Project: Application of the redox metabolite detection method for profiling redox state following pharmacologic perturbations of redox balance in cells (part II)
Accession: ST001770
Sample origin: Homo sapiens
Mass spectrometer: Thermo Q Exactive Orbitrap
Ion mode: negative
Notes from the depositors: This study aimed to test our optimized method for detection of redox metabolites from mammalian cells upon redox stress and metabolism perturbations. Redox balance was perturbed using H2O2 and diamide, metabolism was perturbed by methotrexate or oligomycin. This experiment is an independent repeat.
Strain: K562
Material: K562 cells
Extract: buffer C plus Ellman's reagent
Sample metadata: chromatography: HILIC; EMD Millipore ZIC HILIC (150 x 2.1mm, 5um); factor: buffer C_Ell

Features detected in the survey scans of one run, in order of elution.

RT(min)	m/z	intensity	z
18.62	311.892	1.0e5	-
18.62	364.874	1.0e5	-
18.62	478.858	9.1e4	-
18.62	376.866	9.1e4	-
18.62	344.878	9.1e4	-
18.62	417.856	8.2e4	-
18.62	396.862	7.0e4	-
18.62	436.845	6.7e4	-
18.62	439.863	6.2e4	-
18.62	555.809	6.0e4	-
18.62	412.887	6.0e4	-
18.62	386.881	5.9e4	-
18.62	588.794	5.6e4	-
18.62	670.757	5.6e4	-
18.62	503.824	5.4e4	-
18.64	397.860	7.2e4	-
18.64	450.842	5.9e4	-
18.64	556.808	5.6e4	-
18.66	144.975	4.1e5	-
18.66	538.820	6.9e4	-
18.70	94.981	8.1e5	-
18.70	115.076	2.9e5	-
18.70	89.024	2.9e5	-
18.70	908.709	1.4e5	-
18.70	239.060	7.7e4	-
18.70	134.986	7.4e4	-
18.73	91.022	8.8e5	-
18.73	143.108	6.2e5	-
18.73	80.965	2.6e5	-
18.73	101.024	1.9e5	-
18.73	200.958	1.5e5	-
18.73	220.147	6.7e4	-
18.77	950.692	2.4e5	-
18.77	266.929	1.9e5	-
18.77	235.171	1.1e5	-
18.77	82.974	9.8e4	-
18.77	226.018	8.1e4	-
18.77	371.066	6.4e4	-
18.77	352.863	6.1e4	-
18.81	122.972	2.1e5	-
18.84	82.975	3.5e5	-
18.84	101.989	3.2e5	-
18.84	233.155	1.8e5	-
18.84	224.916	1.3e5	-
18.84	286.890	1.2e5	-
18.84	335.398	9.4e4	-
18.86	269.928	1.8e5	-
18.88	115.076	3.9e5	-
18.88	228.944	3.8e5	-
18.88	508.837	3.3e5	-
18.88	102.990	2.4e5	-
18.88	190.955	2.3e5	-
18.88	334.917	1.5e5	-
18.91	484.851	8.7e5	-
18.91	844.728	7.7e5	-
18.91	442.865	5.8e5	-
18.91	507.836	5.4e5	-
18.91	124.972	5.2e5	-
18.91	208.954	2.9e5	-
18.91	580.815	2.3e5	-
18.91	91.639	1.8e5	-
18.91	654.791	1.6e5	-
18.91	235.122	1.5e5	-
18.91	223.029	1.2e5	-
18.91	454.353	1.0e5	-
18.93	696.774	1.4e5	-
18.93	334.875	1.0e5	-
18.95	791.744	9.9e5	-
18.95	368.384	9.4e5	2
18.95	80.012	8.7e5	-
18.95	897.708	7.1e5	-
18.95	877.713	6.2e5	-
18.95	970.688	6.2e5	-
18.95	453.851	6.0e5	-
18.95	228.920	5.8e5	-
18.95	188.931	5.6e5	-
18.95	480.853	4.7e5	-
18.95	666.282	4.2e5	2
18.95	613.301	3.9e5	-
18.95	277.925	3.1e5	-
18.95	758.759	3.0e5	-
18.95	376.907	2.8e5	-
18.95	80.965	2.8e5	-
18.95	91.638	2.2e5	-
18.95	372.895	1.9e5	-
18.95	362.892	1.8e5	-
18.95	306.922	1.5e5	-
18.95	402.884	1.3e5	-
18.95	352.863	1.3e5	-
18.95	344.877	1.2e5	-
18.97	652.791	6.0e5	1
18.97	686.281	2.5e5	2
18.97	683.444	1.8e5	-
18.97	416.900	1.8e5	-
18.98	246.943	7.5e5	-
18.98	864.723	7.0e5	-
18.98	314.900	6.9e5	-
18.98	908.711	6.4e5	-
18.98	526.828	5.5e5	-
18.98	950.693	4.1e5	-
18.98	82.975	4.0e5	-
18.98	270.942	3.7e5	-
18.98	560.318	3.0e5	2
18.98	772.250	3.0e5	-
18.98	633.297	2.4e5	2
18.98	256.927	2.2e5	-
18.98	580.313	2.1e5	-
18.98	343.897	1.9e5	-
18.98	692.785	1.8e5	-
19.00	400.891	8.1e4	-
19.02	204.971	4.6e5	-
19.02	188.932	4.4e5	-
19.02	228.923	3.2e5	-
19.02	400.841	2.6e5	-
19.02	389.878	2.2e5	-
19.02	400.847	1.5e5	-
19.02	303.909	1.3e5	-
19.02	226.018	9.2e4	-
19.05	228.944	3.6e5	-
19.05	202.953	3.2e5	-
19.05	207.953	2.8e5	-
19.05	310.935	2.4e5	-
19.05	296.919	1.7e5	-
19.05	478.858	1.1e5	-
19.05	449.862	9.1e4	-
19.05	356.904	8.8e4	-
19.05	311.169	7.2e4	-
19.07	294.887	2.0e5	-
19.09	295.405	2.9e5	-
19.09	167.961	2.4e5	-
19.09	171.961	2.3e5	-
19.09	100.002	2.2e5	-
19.09	482.871	1.6e5	-
19.09	270.929	1.5e5	-
19.09	138.020	1.4e5	-
19.09	328.880	1.3e5	-
19.09	235.171	1.1e5	-
19.09	522.862	1.0e5	-
19.09	458.827	9.9e4	-
19.09	223.028	8.1e4	-
19.09	485.855	7.6e4	-
19.11	237.932	2.4e5	-
19.12	228.944	2.5e5	-
19.12	82.975	2.4e5	-
19.12	266.929	1.9e5	-
19.12	334.876	1.4e5	-
19.12	683.272	8.6e4	-
19.12	283.265	5.8e4	-
19.12	286.891	5.7e4	-
19.16	122.963	3.0e5	-
19.16	222.915	1.4e5	-
19.16	228.947	1.3e5	-
19.16	792.246	1.2e5	-
19.16	370.874	9.0e4	-
19.16	527.330	7.3e4	-
19.16	400.904	6.2e4	-
19.20	438.866	1.0e5	-
19.20	224.916	8.5e4	-
19.20	264.908	7.5e4	-
19.20	364.874	7.5e4	-
19.20	291.895	6.8e4	-
19.20	344.878	6.3e4	-
19.20	220.147	6.2e4	-
19.20	332.901	6.2e4	-
19.23	122.973	1.7e5	-
19.23	802.740	1.6e5	-
19.23	895.373	1.3e5	-
19.23	99.009	1.3e5	-
19.23	719.266	1.1e5	-
19.23	683.778	7.6e4	-
19.23	262.907	7.1e4	-
19.23	434.844	5.7e4	-
19.27	121.030	2.1e5	-
19.27	873.383	1.8e5	-
19.27	200.957	1.4e5	-
19.27	172.958	6.4e4	-
19.30	156.943	1.7e5	-
19.30	732.095	1.1e5	-
19.30	739.263	1.1e5	-
19.30	966.018	9.7e4	-
19.30	281.249	9.4e4	-
19.30	134.986	8.8e4	-
19.30	772.250	7.3e4	-
19.30	898.210	6.3e4	-
19.30	158.944	6.1e4	-
19.30	386.881	5.5e4	-
19.34	376.866	5.8e4	-
19.38	138.942	2.3e5	-
19.38	76.970	9.9e4	-
19.40	673.770	1.3e5	-
19.40	640.782	1.1e5	1
19.40	620.786	1.1e5	-
19.40	693.766	1.0e5	1
19.40	567.803	9.6e4	-
19.41	91.022	8.3e5	-
19.41	408.856	3.0e5	1
19.41	355.873	2.9e5	1
19.41	375.870	2.2e5	-
19.41	648.769	9.6e4	1
19.41	595.786	8.5e4	-
19.41	587.799	7.7e4	-
19.41	114.056	7.7e4	-
19.41	681.757	6.7e4	-
19.43	456.835	3.8e5	-
19.43	522.807	2.3e5	-
19.43	628.773	2.2e5	1
19.43	562.801	1.5e5	-
19.45	416.843	7.5e5	1
19.45	310.878	7.4e5	1
19.45	350.871	6.2e5	1
19.45	72.970	5.5e5	-
19.45	644.747	1.9e5	-
19.45	578.774	1.4e5	-
19.45	363.860	1.3e5	-
19.45	583.776	6.6e4	-
19.45	636.760	6.1e4	-
19.45	383.857	5.5e4	-
19.47	244.906	1.0e6	1
19.47	472.809	2.1e5	-
19.47	538.780	1.7e5	-
19.47	424.830	1.3e5	1
19.47	660.721	1.1e5	-
19.49	432.817	4.7e5	1
19.49	366.845	4.1e5	1
19.49	488.783	2.0e5	-
19.49	554.756	1.6e5	-
19.49	178.934	1.2e5	-
19.49	594.748	1.2e5	-
19.49	371.847	6.5e4	-
19.49	170.997	6.2e4	-
19.49	440.803	5.4e4	-
19.51	326.852	5.7e5	1
19.51	448.790	3.2e5	1
19.51	570.730	1.5e5	-
19.51	610.724	8.0e4	-
19.51	676.697	7.3e4	-
19.51	692.670	6.6e4	-
19.52	94.981	8.4e5	-
19.52	382.819	4.2e5	-
19.52	464.764	3.3e5	-
19.52	504.757	1.9e5	-
19.52	586.703	1.8e5	-
19.52	466.763	9.4e4	-
19.52	384.817	8.4e4	-
19.52	626.697	7.1e4	-
19.52	506.755	6.0e4	-
19.52	176.028	5.9e4	-
19.52	222.924	5.5e4	-
19.54	260.880	8.8e5	1
19.54	342.826	6.0e5	1
19.54	520.731	1.5e5	-
19.54	642.672	6.4e4	-
19.56	182.931	9.3e5	-
19.56	398.793	4.4e5	1
19.56	156.952	3.3e5	-
19.56	480.738	3.1e5	1
19.56	200.942	2.9e5	-
19.56	602.677	1.5e5	-
19.56	564.722	5.7e4	-
19.58	618.653	1.4e5	-
19.58	620.651	7.0e4	-
19.60	139.976	8.0e5	-
19.60	95.986	7.9e5	-
19.60	75.009	1.5e5	-
19.60	536.704	1.4e5	-
19.60	580.696	1.1e5	-
19.60	194.908	6.3e4	-
19.60	184.930	6.2e4	-
19.63	91.022	8.5e5	-
19.63	94.981	7.8e5	-
19.63	634.626	2.0e5	1
19.63	894.479	7.7e4	-
19.63	756.566	7.4e4	-
19.63	100.040	5.7e4	-
19.67	414.767	6.5e5	1
19.67	496.712	5.0e5	1
19.67	360.798	3.4e5	-
19.67	320.844	2.5e5	-
19.67	116.955	2.0e5	-
19.67	172.917	1.7e5	-
19.67	135.030	1.5e5	-
19.67	458.756	1.3e5	-
19.67	734.584	8.8e4	-
19.67	256.870	8.3e4	-
19.67	242.895	6.8e4	-
19.67	696.628	6.4e4	-
19.67	322.842	6.4e4	-
19.67	396.797	6.0e4	-
19.69	596.669	2.0e5	1
19.70	172.926	4.1e5	-
19.70	260.906	2.9e5	-
19.70	552.678	1.7e5	-
19.70	97.984	1.1e5	-
19.70	712.601	1.1e5	-
19.70	420.801	1.1e5	-
19.70	772.541	9.8e4	-
19.70	554.677	9.8e4	-
19.70	141.974	9.3e4	-
19.70	890.469	8.9e4	-
19.70	337.821	8.9e4	-
19.70	340.814	6.7e4	-
19.70	210.882	6.2e4	-
19.74	162.948	5.4e5	-
19.74	474.730	5.3e5	-
19.74	614.643	2.5e5	-
19.74	536.730	2.2e5	-
19.74	296.824	1.8e5	-
19.74	177.932	1.5e5	-
19.74	392.785	1.3e5	-
19.74	434.737	1.0e5	-
19.74	300.860	9.5e4	-
19.74	538.728	9.5e4	-
19.74	674.647	7.8e4	-
19.74	850.517	7.6e4	-
19.74	774.539	7.1e4	-
19.74	736.582	6.4e4	-
19.74	134.970	6.2e4	-
19.74	636.689	5.9e4	-
19.76	398.819	8.1e4	-
19.78	512.686	1.0e6	1
19.78	436.774	8.2e5	1
19.78	216.916	7.6e5	-
19.78	338.816	7.5e5	-
19.78	74.968	7.3e5	-
19.78	298.862	3.3e5	-
19.78	254.872	3.1e5	-
19.78	476.729	2.2e5	1
19.78	116.956	2.0e5	-
19.78	750.560	1.5e5	-
19.78	378.770	1.5e5	-
19.78	574.687	1.5e5	-
19.78	218.914	1.3e5	-
19.78	788.515	1.2e5	-
19.78	752.558	1.1e5	-
19.78	314.851	1.0e5	-
19.78	790.513	9.6e4	-
19.78	232.905	8.0e4	-
19.78	576.685	7.8e4	-
19.78	616.641	7.5e4	-
19.78	310.838	6.7e4	-
19.78	852.514	6.7e4	-
19.78	190.892	6.4e4	-
19.80	676.645	5.8e4	-
19.81	612.645	4.7e5	1
19.81	650.600	3.1e5	1
19.81	240.858	2.8e5	-
19.81	117.963	2.7e5	-
19.81	118.964	2.4e5	-
19.81	568.653	2.0e5	1
19.81	161.953	1.9e5	-
19.81	116.965	1.4e5	-
19.81	516.682	1.0e5	-
19.81	910.453	6.7e4	-
19.81	174.924	6.5e4	-
19.81	654.597	6.0e4	-
19.81	359.803	6.0e4	-
19.81	272.838	5.9e4	-
19.85	714.600	1.0e5	-
19.85	254.863	9.9e4	-
19.85	928.426	9.9e4	-
19.85	888.471	9.5e4	-
19.85	162.954	9.4e4	-
19.85	926.427	8.9e4	-
19.85	872.497	8.5e4	-
19.85	912.450	7.6e4	-
19.89	73.030	2.8e5	-
19.89	116.964	1.6e5	-
19.96	143.108	4.9e5	-
20.03	221.155	1.1e5	1
20.03	116.965	5.8e4	-
20.05	224.166	5.9e4	-
20.10	618.653	8.6e4	1
20.12	536.705	8.2e4	-
20.14	143.108	4.7e5	-
20.14	121.030	2.9e5	-
20.14	292.192	6.0e4	-
20.14	190.036	5.8e4	-
20.18	398.793	2.0e5	1
20.18	480.738	1.6e5	-
20.20	602.677	6.1e4	-
20.21	94.993	4.6e5	-
20.21	520.731	7.3e4	-
20.25	94.981	7.6e5	-
20.25	342.826	2.8e5	1
20.29	260.880	3.7e5	-
20.29	464.765	1.4e5	-
20.29	382.819	1.3e5	-
20.36	204.914	5.2e5	-
20.36	89.024	2.5e5	-
20.36	366.845	8.5e4	-
20.36	298.877	7.2e4	-
20.36	448.790	7.0e4	-
20.40	326.852	1.7e5	-
20.51	138.942	2.1e5	-
20.51	432.816	5.5e4	-
20.54	91.022	7.9e5	-
20.54	121.030	3.1e5	-
20.58	143.108	5.1e5	-
20.65	121.030	3.0e5	-
20.69	94.981	6.7e5	-
20.69	94.993	5.7e5	-
20.69	90.971	2.5e5	-
